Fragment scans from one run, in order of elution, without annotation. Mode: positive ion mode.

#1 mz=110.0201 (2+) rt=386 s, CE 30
77.9988 309
86.5057 51
87.0042 662
88.0043 48
89.0084 46
89.5068 591
98.0139 58
98.5122 615
99.0135 48
99.5123 78
110.0202 1000
113.9639 225
131.9745 109
154.9905 129

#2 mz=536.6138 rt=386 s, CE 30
73.0469 75
91.0574 48
149.0451 139
167.0558 100
190.0723 32
281.0518 89
282.2794 97
299.0622 397
300.0627 89
344.9766 105
345.9776 32
359.0288 62
415.0383 65
536.6136 1000

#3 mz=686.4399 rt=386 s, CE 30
73.0469 45
91.0576 38
114.0735 29
187.1121 23
225.0423 27
239.0945 26
282.2801 47
283.2830 39
285.0106 22
359.0292 65
360.0296 41
361.0275 94
574.4196 46
686.4401 1000

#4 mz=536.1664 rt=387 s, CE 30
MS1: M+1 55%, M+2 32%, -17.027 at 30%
73.0470 140
91.0576 98
149.0453 291
167.0556 281
221.0851 56
239.0959 86
281.0514 248
282.2782 58
299.0620 1000
300.0648 137
322.0789 72
344.9767 214
359.0291 140
415.0353 117

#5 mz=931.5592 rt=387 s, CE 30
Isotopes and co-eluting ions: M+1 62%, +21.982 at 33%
517.2239 39
561.2145 65
565.2455 1000
566.2515 842
567.2560 150
575.2296 118
593.2404 236
594.2438 57
603.2252 85
621.2351 125
625.2666 63
635.2509 155
653.2615 138
844.5499 45

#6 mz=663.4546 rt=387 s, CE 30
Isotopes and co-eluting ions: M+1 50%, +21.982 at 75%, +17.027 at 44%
86.0965 270
199.1814 28
383.1410 49
384.1438 67
393.3474 73
439.2040 179
440.2073 348
441.2101 104
495.2670 336
496.2701 1000
497.2730 319
551.3302 45
552.3328 200
553.3345 81

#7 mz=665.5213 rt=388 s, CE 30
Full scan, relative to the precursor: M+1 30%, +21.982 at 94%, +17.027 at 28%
86.0966 529
199.1810 64
245.1871 69
383.1408 72
384.1445 81
393.3487 144
439.2042 212
440.2076 398
441.2103 163
495.2666 341
496.2703 1000
497.2732 567
552.3329 196
553.3350 126

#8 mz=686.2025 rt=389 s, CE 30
73.0470 873
91.0575 465
149.0450 380
167.0560 327
187.1117 347
225.0432 446
239.0955 323
282.2803 436
283.2837 386
285.0103 357
359.0294 1000
360.0299 830
361.0273 782
574.4208 443

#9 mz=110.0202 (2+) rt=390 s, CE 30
77.9989 481
86.5057 65
87.0042 1000
87.5056 58
88.0043 54
89.5069 692
98.0139 58
98.5122 794
99.0134 55
99.5123 69
110.0202 849
113.9639 314
131.9745 138
154.9906 117

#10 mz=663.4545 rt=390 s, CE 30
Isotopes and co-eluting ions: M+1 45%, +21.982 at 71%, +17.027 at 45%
86.0966 338
199.1812 38
383.1407 49
384.1443 67
393.3487 72
439.2041 172
440.2076 401
441.2105 103
495.2668 353
496.2702 1000
497.2731 353
551.3287 46
552.3329 195
553.3355 78

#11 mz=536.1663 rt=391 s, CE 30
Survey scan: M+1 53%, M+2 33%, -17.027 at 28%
73.0470 177
91.0577 107
149.0449 327
167.0558 244
190.0720 68
239.0957 88
281.0517 269
282.2803 76
299.0622 1000
300.0630 199
322.0782 64
344.9770 235
359.0286 136
415.0380 156

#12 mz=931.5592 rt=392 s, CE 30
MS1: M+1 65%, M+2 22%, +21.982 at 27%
517.2239 40
561.2142 58
565.2452 1000
566.2510 852
567.2556 143
575.2292 112
593.2399 230
594.2435 58
603.2247 84
621.2346 125
625.2665 63
635.2504 152
653.2610 135
844.5502 44

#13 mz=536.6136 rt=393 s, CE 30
73.0468 45
91.0580 30
149.0453 100
167.0559 79
221.0855 22
281.0511 77
282.2793 79
299.0622 314
300.0630 71
322.0785 21
344.9767 88
359.0284 37
415.0381 46
536.6136 1000

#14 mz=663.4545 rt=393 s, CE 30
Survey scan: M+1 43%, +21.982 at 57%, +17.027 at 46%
86.0966 154
383.1416 50
384.1445 59
393.3487 35
439.2040 185
440.2076 366
441.2102 88
495.2665 344
496.2702 1000
497.2734 327
498.2784 21
551.3298 47
552.3331 195
553.3360 87

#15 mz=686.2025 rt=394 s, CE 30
73.0469 879
91.0575 436
114.0735 297
149.0451 330
167.0555 292
187.1124 272
225.0434 419
239.0954 410
282.2797 440
283.2830 383
285.0102 327
359.0294 1000
360.0300 832
361.0271 712

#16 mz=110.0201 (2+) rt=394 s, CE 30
77.9988 496
86.5057 57
87.0041 1000
87.5055 58
89.5068 773
90.0083 58
98.0140 53
98.5122 796
99.0135 67
99.5124 53
110.0202 867
113.9638 328
131.9744 155
154.9905 132

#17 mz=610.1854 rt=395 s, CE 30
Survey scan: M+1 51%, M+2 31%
73.0470 509
91.0575 282
114.0735 173
149.0451 245
167.0555 175
221.0853 283
239.0953 405
285.0104 739
299.0620 470
355.0706 1000
356.0718 190
400.9843 144
418.9963 169
497.2732 161

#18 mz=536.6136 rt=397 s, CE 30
73.0470 29
91.0574 31
114.0736 26
149.0450 67
167.0558 74
239.0948 27
281.0513 65
282.2796 63
299.0622 275
300.0626 57
344.9767 56
359.0289 35
415.0376 42
536.6132 1000

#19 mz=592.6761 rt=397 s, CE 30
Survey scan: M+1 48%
65.9658 10
73.0472 6
81.0704 7
82.9748 5
115.8719 5
127.1050 5
285.0112 11
310.3108 21
517.2295 9
532.2448 9
571.6035 5
592.6760 1000

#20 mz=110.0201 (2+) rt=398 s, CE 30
77.9988 544
86.5057 54
87.0041 1000
87.5054 66
88.0043 38
89.5068 649
90.0083 47
98.5122 611
99.0135 49
99.5123 43
110.0202 458
113.9638 304
131.9745 134
154.9905 73

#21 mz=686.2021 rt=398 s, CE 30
73.0469 827
91.0575 424
149.0448 365
167.0559 297
221.0844 294
225.0430 447
239.0952 355
282.2797 418
283.2830 316
285.0099 304
341.0186 292
359.0287 1000
360.0298 772
361.0271 787

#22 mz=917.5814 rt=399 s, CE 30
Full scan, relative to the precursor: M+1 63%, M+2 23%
317.2095 410
318.2125 258
503.2445 362
547.2345 274
552.2734 442
565.2451 730
579.2611 1000
580.2657 383
606.2490 268
607.2551 645
635.4661 299
636.4692 749
637.4711 304
639.2812 527

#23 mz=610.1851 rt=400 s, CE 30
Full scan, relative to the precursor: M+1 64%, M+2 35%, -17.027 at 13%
73.0470 320
91.0575 358
114.0735 279
149.0451 157
167.0557 182
221.0848 271
239.0954 423
281.0512 110
285.0101 732
299.0625 474
355.0706 1000
356.0709 192
418.9964 234
497.2735 135

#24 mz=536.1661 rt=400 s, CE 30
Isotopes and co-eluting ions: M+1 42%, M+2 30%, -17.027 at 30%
73.0471 139
91.0576 94
149.0450 291
167.0557 247
190.0721 57
223.0642 72
239.0956 82
281.0513 239
282.2802 73
299.0625 1000
300.0626 162
344.9770 274
359.0291 136
415.0372 169

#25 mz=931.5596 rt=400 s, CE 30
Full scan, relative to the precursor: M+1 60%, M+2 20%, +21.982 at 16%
561.2145 59
565.2454 1000
566.2513 842
567.2558 135
575.2299 117
593.2402 231
594.2435 55
603.2249 76
621.2349 132
625.2665 65
635.2509 154
636.2539 42
653.2612 145
844.5504 43

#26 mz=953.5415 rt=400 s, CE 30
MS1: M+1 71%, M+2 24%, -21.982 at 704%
515.2059 286
571.2324 320
581.2168 135
587.2273 1000
588.2337 679
589.2375 108
597.2116 114
615.2221 345
616.2264 112
625.2068 105
643.2172 642
644.2200 162
675.2437 560
676.2466 145

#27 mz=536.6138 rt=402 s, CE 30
73.0470 49
91.0576 29
149.0454 86
167.0560 60
223.0639 25
239.0955 22
281.0518 72
282.2797 64
299.0624 264
300.0635 56
344.9777 64
359.0297 31
415.0368 39
536.6136 1000

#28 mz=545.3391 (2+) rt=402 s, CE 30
119.0857 43
121.1023 110
133.1018 33
135.1174 53
145.1022 35
149.1330 47
331.1425 77
332.1544 78
333.1519 1000
334.1568 167
335.2592 52
375.1642 68
407.1872 47
528.4736 46

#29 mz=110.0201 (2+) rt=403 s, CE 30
77.9989 597
86.5057 40
87.0042 1000
87.5055 55
88.0043 44
89.5069 593
90.0084 40
98.5122 585
99.0136 46
99.5123 45
110.0202 404
113.9639 326
131.9745 125
154.9906 63

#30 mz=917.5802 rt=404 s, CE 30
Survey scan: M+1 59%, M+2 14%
317.2096 391
503.2448 331
521.2551 214
547.2348 259
552.2740 391
565.2454 723
579.2608 1000
580.2659 388
606.2490 279
607.2557 635
635.4648 280
636.4693 688
637.4730 253
639.2817 546

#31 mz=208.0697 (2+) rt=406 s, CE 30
57.0700 1000
113.9637 210
140.4990 223
143.0019 120
148.0871 131
152.0079 165
152.0712 115
165.1141 529
166.0978 168
194.9746 160
217.9909 329
251.0372 703
274.0530 693
275.0564 134

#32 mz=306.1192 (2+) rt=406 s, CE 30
105.0335 296
149.0236 458
193.9933 267
220.9541 205
238.9646 174
251.0367 1000
252.0399 171
274.0526 240
324.9800 344
335.0967 296
351.0872 242
381.0416 401
411.1260 174
511.1797 216

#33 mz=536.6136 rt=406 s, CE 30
73.0469 35
91.0575 26
149.0451 63
167.0554 60
223.0649 18
239.0947 25
281.0518 58
282.2793 52
299.0621 222
300.0626 51
344.9774 60
359.0281 28
415.0367 34
536.6133 1000

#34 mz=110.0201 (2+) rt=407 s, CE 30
68.9934 41
77.9988 644
86.5057 40
87.0041 1000
87.5052 55
88.0042 46
89.5068 580
98.5121 560
99.0135 56
99.5123 49
110.0202 363
113.9638 350
131.9744 124
154.9905 56

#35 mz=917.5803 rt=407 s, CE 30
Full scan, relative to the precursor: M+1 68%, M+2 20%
503.2451 368
504.2475 242
521.2543 279
552.2733 485
553.2780 234
565.2452 745
566.2487 470
579.2612 1000
580.2648 817
606.2476 314
607.2548 766
608.2590 409
639.2819 503
640.2848 352

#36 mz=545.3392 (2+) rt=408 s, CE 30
119.0861 38
121.1015 82
131.0859 42
135.1171 54
149.1335 42
261.2218 34
331.1329 86
332.1568 89
333.1004 33
333.1518 1000
334.1550 194
335.2592 52
375.1608 44
407.1892 32

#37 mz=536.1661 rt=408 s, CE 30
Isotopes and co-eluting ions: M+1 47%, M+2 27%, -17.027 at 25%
73.0469 163
91.0577 83
114.0729 72
149.0450 293
167.0556 269
221.0846 63
223.0638 70
239.0945 80
281.0514 256
299.0623 1000
300.0622 160
344.9777 308
359.0287 119
415.0381 186

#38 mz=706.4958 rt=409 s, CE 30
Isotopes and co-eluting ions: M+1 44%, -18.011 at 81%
81.0697 25
89.0598 24
95.0856 28
164.0936 54
184.0733 139
439.2034 146
495.2662 1000
496.2695 180
551.3288 600
552.3311 105
607.3920 152
608.3972 26

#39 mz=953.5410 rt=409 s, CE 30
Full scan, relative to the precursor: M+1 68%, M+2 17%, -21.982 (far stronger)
515.2060 266
571.2321 304
581.2172 144
587.2274 1000
588.2338 695
589.2379 99
597.2124 106
615.2221 386
616.2268 115
625.2064 108
643.2171 612
644.2202 160
675.2437 555
676.2463 152

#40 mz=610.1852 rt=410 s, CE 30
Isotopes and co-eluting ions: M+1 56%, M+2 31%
73.0470 349
91.0575 340
114.0735 232
149.0452 173
167.0558 174
221.0846 263
239.0954 404
285.0103 704
299.0624 452
344.9771 122
355.0706 1000
356.0713 196
418.9967 216
497.2727 166

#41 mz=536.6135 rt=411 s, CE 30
73.0470 31
91.0574 23
149.0452 57
167.0558 61
239.0956 16
281.0509 63
282.2797 45
299.0623 225
300.0629 52
322.0776 17
344.9770 47
359.0295 32
415.0363 30
536.6136 1000

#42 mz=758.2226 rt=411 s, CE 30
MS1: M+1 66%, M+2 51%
91.0576 77
149.0452 179
167.0555 117
184.0736 1000
221.0847 94
225.0430 101
239.0952 114
281.0523 119
285.0102 74
299.0622 400
341.0180 78
344.9771 111
359.0295 262
415.0367 105

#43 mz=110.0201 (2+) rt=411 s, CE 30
77.9988 710
86.5057 44
87.0041 1000
87.5055 51
88.0043 44
89.5068 564
90.0084 46
98.5121 568
99.0135 44
99.5123 47
110.0202 341
113.9638 353
131.9744 129
154.9903 59

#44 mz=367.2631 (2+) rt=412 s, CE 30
81.0701 407
85.1016 398
95.0858 628
109.1021 346
113.9641 272
311.1674 365
329.1769 985
339.1979 595
347.1902 271
352.1956 375
357.2101 1000
380.2260 473
385.2049 441
413.2355 369

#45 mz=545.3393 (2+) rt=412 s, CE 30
119.0859 33
121.1015 96
133.1016 28
135.1175 49
147.1172 28
149.1331 33
331.1336 85
332.1559 64
333.1519 1000
334.1555 175
335.2594 35
374.1765 30
375.1617 53
528.4836 30

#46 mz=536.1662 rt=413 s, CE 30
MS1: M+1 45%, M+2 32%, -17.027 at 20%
73.0470 136
91.0576 95
114.0735 58
149.0451 279
167.0556 275
225.0446 57
239.0958 74
281.0516 261
282.2798 78
299.0622 1000
300.0625 174
344.9773 260
359.0292 156
415.0382 172

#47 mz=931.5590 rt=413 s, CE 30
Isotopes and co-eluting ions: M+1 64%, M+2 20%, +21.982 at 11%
561.2141 60
565.2454 1000
566.2515 829
567.2559 141
575.2297 106
593.2403 233
594.2438 56
603.2249 73
621.2350 124
625.2665 68
635.2509 149
636.2535 41
653.2614 131
844.5497 47

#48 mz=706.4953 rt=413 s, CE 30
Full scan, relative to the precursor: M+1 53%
164.0934 27
184.0737 90
439.2040 173
440.2089 21
495.2664 1000
496.2702 178
551.3295 550
552.3325 122
607.3912 144
608.3931 30

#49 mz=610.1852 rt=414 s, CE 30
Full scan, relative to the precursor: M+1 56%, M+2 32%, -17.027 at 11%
73.0469 432
91.0575 321
114.0735 216
149.0451 190
167.0558 190
221.0847 268
239.0953 429
285.0102 729
299.0623 443
344.9761 122
355.0706 1000
356.0710 209
418.9958 243
497.2733 174

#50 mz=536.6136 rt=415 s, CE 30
73.0470 29
91.0575 16
149.0451 52
167.0559 49
221.0844 12
239.0963 14
281.0515 51
282.2799 45
299.0622 175
300.0639 37
344.9770 54
359.0291 25
415.0382 24
536.6134 1000

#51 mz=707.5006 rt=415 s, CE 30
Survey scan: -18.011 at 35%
439.2039 162
495.2666 1000
496.2696 103
551.3293 609
552.3329 63
607.3922 176

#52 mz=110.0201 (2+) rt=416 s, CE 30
68.9934 38
77.9988 656
86.5057 39
87.0041 1000
87.5055 51
88.0043 49
89.5068 575
90.0084 39
98.5121 576
99.0135 45
110.0202 331
113.9638 353
131.9744 128
154.9904 57

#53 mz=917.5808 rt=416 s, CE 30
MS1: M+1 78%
317.2094 270
503.2450 330
521.2550 221
547.2347 219
552.2736 412
565.2455 684
579.2612 1000
580.2658 365
606.2482 289
607.2555 619
635.4662 207
636.4693 504
637.4725 185
639.2817 522

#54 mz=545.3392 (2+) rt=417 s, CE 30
119.0861 36
121.1014 89
133.1015 41
135.1174 67
149.1329 34
261.2227 33
329.1213 39
331.1418 88
332.1566 70
333.1519 1000
334.1549 205
335.2588 41
374.1773 40
375.1654 48

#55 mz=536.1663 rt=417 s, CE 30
73.0469 168
91.0573 78
149.0451 279
167.0558 237
223.0636 80
239.0956 71
281.0515 347
282.2800 72
299.0624 1000
300.0626 152
322.0802 75
344.9771 264
359.0279 122
415.0382 160

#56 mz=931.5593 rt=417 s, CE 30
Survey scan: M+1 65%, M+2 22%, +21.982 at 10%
517.2244 36
561.2141 61
565.2452 1000
566.2511 829
567.2556 135
575.2291 93
593.2399 231
594.2430 53
603.2243 71
621.2351 124
625.2658 62
635.2505 135
653.2609 128
844.5507 42

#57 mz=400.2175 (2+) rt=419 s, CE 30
91.0548 152
147.1171 1000
184.0743 547
264.2700 235
296.2961 161
352.6820 270
473.1581 213
491.1613 553
492.1731 154
514.1817 150
547.2272 809
548.2315 255
588.2565 437
611.2688 178

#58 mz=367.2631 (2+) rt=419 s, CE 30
81.0702 302
83.0858 384
85.1014 424
95.0858 666
97.1016 294
109.1016 327
311.1681 324
329.1778 772
339.1989 513
357.2084 1000
358.2130 243
380.2262 390
385.2068 368
413.2360 327

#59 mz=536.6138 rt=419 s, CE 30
73.0470 26
91.0575 15
149.0453 50
167.0558 38
223.0636 12
239.0957 14
281.0517 42
282.2798 37
299.0625 150
300.0641 32
344.9768 42
359.0289 20
415.0382 21
536.6136 1000

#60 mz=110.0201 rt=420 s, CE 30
42.0339 293
68.9934 32
77.0011 21
77.9988 600
86.0065 34
87.0041 1000
88.0043 52
90.0084 33
96.0094 26
98.0138 24
99.0136 35
110.0202 298

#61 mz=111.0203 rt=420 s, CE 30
42.0340 307
68.9933 39
77.9988 567
87.0041 1000
88.0043 145
89.0021 33
90.0084 59
96.0095 25
97.0096 26
99.0135 79
111.0204 86

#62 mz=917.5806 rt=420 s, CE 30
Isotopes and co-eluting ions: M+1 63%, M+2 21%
317.2093 257
503.2447 367
521.2554 239
547.2345 232
552.2735 411
565.2452 703
566.2487 176
579.2609 1000
580.2658 371
606.2479 279
607.2551 622
635.4659 194
636.4690 406
639.2816 518

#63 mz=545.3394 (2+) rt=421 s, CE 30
119.0862 45
121.0654 40
121.1010 85
133.0869 44
133.1021 43
135.1176 64
261.2226 43
331.1350 103
332.1574 69
333.1518 1000
334.1557 200
335.2587 34
374.1780 34
375.1654 53

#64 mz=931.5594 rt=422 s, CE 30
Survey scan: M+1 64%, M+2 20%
517.2241 39
561.2142 58
565.2454 1000
566.2513 829
567.2558 144
575.2297 93
593.2402 232
594.2440 53
603.2247 58
621.2353 126
625.2665 62
635.2509 125
653.2615 132
844.5511 47

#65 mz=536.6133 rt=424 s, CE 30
73.0469 16
91.0575 11
149.0447 37
167.0557 33
225.0441 8
239.0953 9
281.0520 27
282.2796 33
299.0621 123
300.0636 27
344.9768 28
359.0291 12
415.0363 18
536.6133 1000

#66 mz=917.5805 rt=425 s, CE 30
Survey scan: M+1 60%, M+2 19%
317.2094 234
503.2451 342
521.2553 234
547.2348 218
552.2736 413
565.2452 708
579.2610 1000
580.2658 362
606.2486 289
607.2554 606
635.4656 176
636.4693 416
637.4731 163
639.2820 527

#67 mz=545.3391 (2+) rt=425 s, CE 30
119.0860 28
121.1013 97
133.1018 31
135.1171 57
149.1333 40
161.1330 28
261.2226 26
329.1209 26
331.1328 91
332.1541 60
333.1520 1000
334.1550 159
335.2599 32
375.1617 45

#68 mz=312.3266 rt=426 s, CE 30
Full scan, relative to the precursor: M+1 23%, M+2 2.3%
57.0700 5
312.3265 1000

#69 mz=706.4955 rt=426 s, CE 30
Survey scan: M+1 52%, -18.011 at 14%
184.0740 28
439.2037 168
440.2063 24
495.2666 1000
496.2691 178
551.3294 567
552.3322 115
607.3911 134
608.3930 34

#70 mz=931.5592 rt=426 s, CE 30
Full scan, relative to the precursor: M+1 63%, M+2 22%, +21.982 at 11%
517.2232 38
561.2144 60
565.2454 1000
566.2514 817
567.2559 138
575.2295 83
593.2402 223
594.2436 48
603.2249 58
621.2353 123
625.2665 61
635.2507 117
653.2614 125
844.5496 46

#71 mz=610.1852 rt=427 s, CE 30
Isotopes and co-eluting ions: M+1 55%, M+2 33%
73.0469 468
91.0575 304
114.0734 191
149.0451 186
167.0558 167
221.0848 279
239.0955 401
285.0102 700
299.0621 465
355.0705 1000
356.0710 199
400.9847 136
418.9966 169
497.2732 217

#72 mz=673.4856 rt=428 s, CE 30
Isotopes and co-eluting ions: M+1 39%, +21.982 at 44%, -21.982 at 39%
81.0700 38
89.0594 37
95.0857 33
109.1014 23
133.0863 21
443.3613 29
489.3669 70
514.3972 30
530.3926 105
560.4040 797
561.4076 185
643.4761 113
644.4816 26
673.4892 1000

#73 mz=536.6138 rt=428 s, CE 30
73.0468 18
91.0575 11
149.0449 35
167.0556 26
190.0721 8
223.0641 8
281.0519 21
282.2794 28
299.0624 108
300.0625 23
344.9763 34
359.0267 15
415.0384 12
536.6135 1000

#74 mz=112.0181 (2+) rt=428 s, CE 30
78.9989 112
88.0043 907
88.5029 92
89.0021 415
90.5069 219
91.5046 145
97.0096 228
98.0073 130
99.5124 1000
100.0130 108
100.5101 544
112.0181 312
115.9641 112
133.9748 84

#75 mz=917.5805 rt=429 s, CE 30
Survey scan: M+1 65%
317.2094 270
503.2450 348
521.2556 226
547.2348 217
551.2656 170
552.2741 384
565.2457 682
579.2615 1000
580.2664 385
606.2490 282
607.2556 595
635.4659 199
636.4693 471
639.2822 540

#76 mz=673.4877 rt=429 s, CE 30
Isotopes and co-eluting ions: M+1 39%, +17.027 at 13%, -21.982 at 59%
89.0597 21
443.3628 29
489.3674 90
514.3996 26
530.3950 102
560.4042 916
561.4080 174
643.4791 148
644.4809 35
673.4891 1000

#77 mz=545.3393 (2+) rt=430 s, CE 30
119.0858 38
121.1011 101
131.0861 32
135.1168 64
159.1174 27
261.2226 36
331.1321 80
332.1571 65
333.1005 30
333.1519 1000
334.1556 188
335.2588 33
374.1770 37
375.1630 65

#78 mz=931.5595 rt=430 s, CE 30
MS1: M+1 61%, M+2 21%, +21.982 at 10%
517.2239 36
561.2146 59
565.2454 1000
566.2512 848
567.2555 133
575.2296 80
593.2401 231
594.2437 52
603.2246 53
621.2350 124
625.2663 61
635.2505 114
653.2613 126
844.5502 49

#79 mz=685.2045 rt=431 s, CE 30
73.0470 822
91.0575 192
149.0451 406
221.0849 334
225.0435 385
239.0959 254
282.2794 321
285.0105 318
299.0618 228
341.0182 447
342.0186 171
355.0709 315
359.0293 1000
360.0293 395

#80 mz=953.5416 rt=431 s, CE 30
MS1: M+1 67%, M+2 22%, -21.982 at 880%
515.2061 267
571.2325 301
581.2173 121
587.2275 1000
588.2338 681
589.2381 104
597.2117 112
615.2224 370
616.2271 115
625.2074 88
643.2173 644
644.2209 152
675.2437 547
676.2463 135

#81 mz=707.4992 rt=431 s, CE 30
439.2041 150
495.2665 1000
496.2699 126
551.3293 621
552.3329 82
607.3921 177
608.3967 22

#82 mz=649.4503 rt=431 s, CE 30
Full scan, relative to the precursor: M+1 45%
86.0959 6
109.1012 6
264.2681 24
282.2813 7
649.4504 1000

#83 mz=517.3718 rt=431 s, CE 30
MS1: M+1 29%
149.0854 5
517.3706 1000

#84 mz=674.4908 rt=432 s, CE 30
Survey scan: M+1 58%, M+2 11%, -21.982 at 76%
74.9455 38
95.0858 26
443.3627 29
489.3663 94
490.3697 64
515.4015 28
530.3929 96
531.3972 82
560.4044 649
561.4076 748
562.4136 81
643.4737 67
644.4816 153
674.4924 1000

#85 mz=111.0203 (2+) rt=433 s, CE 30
69.0700 73
77.9988 513
87.0041 1000
87.5055 91
88.0043 141
89.5068 540
90.0082 66
98.5121 643
99.0134 86
99.5123 166
111.0203 96
113.9638 321
131.9744 124
154.9905 82

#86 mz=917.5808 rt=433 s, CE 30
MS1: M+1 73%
317.2092 233
503.2448 349
521.2548 225
547.2350 203
551.2664 172
552.2737 410
565.2455 741
579.2610 1000
580.2662 371
606.2480 274
607.2557 608
635.4666 173
636.4692 407
639.2822 529

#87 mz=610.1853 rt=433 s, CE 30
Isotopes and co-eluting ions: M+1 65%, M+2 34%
73.0470 529
91.0575 307
114.0735 172
149.0451 196
167.0557 151
221.0848 291
239.0955 469
285.0102 753
299.0623 451
355.0706 1000
356.0715 206
400.9849 155
418.9959 193
497.2731 231

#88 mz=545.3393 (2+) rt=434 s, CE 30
121.1011 82
131.0856 34
133.1018 32
135.1174 38
149.1327 31
161.1333 30
331.1340 96
332.1559 70
333.1005 32
333.1520 1000
334.1540 174
335.2595 36
375.1646 45
407.1907 31

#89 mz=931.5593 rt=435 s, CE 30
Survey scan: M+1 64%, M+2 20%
517.2236 36
561.2141 58
565.2452 1000
566.2512 813
567.2557 136
575.2294 71
593.2399 224
594.2432 53
603.2247 46
621.2347 122
625.2662 61
635.2509 96
653.2610 116
844.5519 45

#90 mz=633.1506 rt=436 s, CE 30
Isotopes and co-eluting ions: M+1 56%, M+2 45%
73.0467 24
81.0698 14
95.0859 24
109.1016 16
264.2696 24
527.0090 14
575.3229 24
633.1516 1000

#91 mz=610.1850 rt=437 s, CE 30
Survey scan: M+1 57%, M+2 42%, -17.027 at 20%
73.0470 803
91.0576 410
114.0734 243
149.0452 295
167.0558 192
221.0848 359
239.0954 466
285.0103 883
286.0108 268
299.0627 497
355.0708 1000
356.0718 476
357.0688 226
418.9971 187

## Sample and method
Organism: Staphylococcus xylosus
Instrument: Thermo Orbitrap Exploris 120
Material: sterilized milk culture
Group: psychrophile
Method: positive ion mode
Treatment: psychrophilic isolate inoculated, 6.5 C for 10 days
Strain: isolate E63
Sample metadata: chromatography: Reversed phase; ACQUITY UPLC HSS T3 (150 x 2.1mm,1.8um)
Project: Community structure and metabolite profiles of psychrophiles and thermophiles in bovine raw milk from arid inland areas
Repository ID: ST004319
